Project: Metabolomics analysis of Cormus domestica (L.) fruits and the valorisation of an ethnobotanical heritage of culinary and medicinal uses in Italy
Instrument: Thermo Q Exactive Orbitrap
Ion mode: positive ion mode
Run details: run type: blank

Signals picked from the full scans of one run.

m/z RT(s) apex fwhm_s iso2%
278.9656 806 2.7e5 7 -
161.9607 806 2.6e5 10 -
167.1427 807 2.5e5 2 -
175.9882 807 1.6e6 28 -
133.9659 807 5.9e5 27 -
250.9713 807 4.8e5 62 -
242.9290 807 2.7e5 4 -
252.9734 808 9.8e5 60 -
189.0046 808 6.0e5 30 -
192.9718 808 3.1e5 20 -
162.9913 808 1.4e6 29 -
98.9612 808 2.5e5 3 -
186.0117 808 8.3e5 31 -
175.0961 808 4.0e5 21 -
153.9921 809 2.7e5 42 -
188.0077 809 5.8e5 28 -
185.0125 809 8.4e5 33 -
154.0495 809 2.7e5 11 -
270.2506 809 2.5e5 37 -
133.0493 810 4.2e5 34 -
427.4326 810 2.6e5 40 -
142.0861 812 2.5e5 53 -
157.0176 812 1.9e6 39 -
158.0168 812 1.9e6 37 -
102.9475 812 4.0e5 22 -
163.9832 812 2.6e5 7 -
107.9714 812 2.5e5 15 -
160.0128 812 1.2e6 39 -
258.9012 812 3.8e5 30 -
236.9901 812 3.0e5 42 -
105.9710 813 4.4e5 35 -
179.9916 814 4.5e5 29 -
143.9990 814 3.0e5 6 -
178.9634 816 1.6e6 45 -
122.9292 817 4.7e5 38 -
281.9179 818 3.0e5 32 -
160.9718 818 2.6e5 8 -
151.9691 819 3.3e5 43 -
184.9887 820 7.3e5 38 -
173.9810 820 3.0e5 4 -
